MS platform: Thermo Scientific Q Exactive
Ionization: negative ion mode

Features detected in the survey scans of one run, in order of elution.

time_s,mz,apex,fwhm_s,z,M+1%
63,116.032,1.0e5,4,-,-
63,91.030,4.4e4,73,-,-
73,114.936,6.9e4,10,-,-
73,136.016,6.5e4,3,-,-
73,151.061,1.7e5,32,-,-
80,114.936,6.1e4,11,-,-
80,172.106,3.4e4,52,-,-
83,116.032,5.7e4,9,-,-
83,94.951,4.9e4,9,-,-
83,112.015,3.9e4,18,-,-
85,130.135,1.0e5,9,-,-
88,116.035,7.3e4,25,-,-
88,116.032,5.3e4,3,-,-
88,120.987,4.6e4,4,-,-
88,88.997,4.3e4,4,-,-
91,114.936,5.5e4,13,-,-
91,116.032,4.7e4,6,-,-
91,88.998,4.2e4,6,-,-
94,130.135,6.8e4,7,-,-
98,130.040,8.6e4,10,-,-
100,118.918,4.8e4,48,-,-
101,120.987,4.4e4,17,-,-
106,145.051,4.6e4,47,-,-
112,235.954,2.6e5,90,-,-
112,433.141,7.6e4,9,1,23
112,130.135,5.6e4,8,-,-
112,95.010,4.7e4,20,-,-
112,121.072,3.8e4,29,-,-
113,100.946,1.6e5,8,-,-
114,489.278,1.9e5,9,1,27
116,473.283,1.3e5,8,1,32
116,267.144,4.5e4,10,-,-
117,130.040,5.4e4,21,-,-
118,218.979,7.0e4,8,-,-
118,187.007,3.6e4,9,-,-
119,172.991,1.6e5,10,-,-
119,266.151,1.5e5,10,-,-
119,158.987,4.9e4,8,-,-
119,315.137,3.5e5,8,1,12
119,283.111,5.8e4,8,-,-
123,116.035,4.7e4,6,-,-
123,243.992,4.9e4,15,-,-
125,213.964,4.4e4,11,-,-
126,119.976,4.1e4,58,-,-
127,116.907,7.1e4,7,-,-
127,118.904,7.0e4,7,-,-
127,120.987,3.6e4,18,-,-
128,186.041,3.8e4,8,-,-
129,126.953,1.2e5,4,-,-
130,239.129,4.6e4,11,-,-
130,497.168,6.7e4,6,1,27
131,248.080,3.2e5,5,2,22
131,130.135,4.7e4,35,-,-
131,272.884,3.9e4,75,-,-
131,207.012,3.8e4,6,-,-
132,241.073,4.4e4,6,-,-
132,313.239,3.5e4,8,-,-
132,84.951,7.1e4,8,-,-
133,82.954,1.9e5,8,-,-
134,246.008,2.6e5,6,1,9
134,367.359,4.4e4,10,-,-
134,160.914,3.6e4,7,-,-
136,277.145,4.3e4,7,-,-
136,327.233,1.7e5,6,1,25
136,654.303,4.0e4,10,-,-
137,311.296,3.9e5,5,1,19
137,339.327,5.1e4,7,-,-
138,303.233,2.9e5,7,1,21
138,309.280,6.1e4,6,-,-
138,343.899,3.8e4,41,-,-
139,269.140,7.6e4,5,-,-
139,168.067,5.9e4,16,-,-
139,421.876,4.0e4,11,-,-
139,343.286,2.4e5,5,1,19
139,257.239,1.7e5,6,-,-
139,389.159,1.2e5,8,-,-
139,567.536,9.6e4,4,1,25
139,379.253,8.7e4,4,-,-
139,150.056,8.5e4,10,-,-
139,357.938,6.8e4,12,-,-
139,329.270,5.8e4,4,-,-
139,297.280,4.8e4,7,-,-
139,365.267,3.5e4,4,-,-
140,269.249,3.4e5,6,1,20
140,267.233,8.4e4,8,-,-
140,200.986,5.3e4,20,-,-
140,246.982,3.4e4,15,-,-
140,124.984,5.6e4,14,-,-
140,122.025,5.1e4,4,-,-
140,101.981,4.8e4,19,-,-
140,95.010,3.7e4,5,-,-
141,915.600,1.2e5,8,1,57
141,539.505,8.7e4,5,1,39
141,451.151,5.4e4,6,-,-
141,975.620,4.9e4,7,1,65
141,417.905,4.2e4,12,-,-
141,301.239,3.9e4,5,-,-
141,851.772,3.7e4,6,-,-
142,315.254,3.5e5,5,1,17
142,447.135,1.9e5,5,1,22
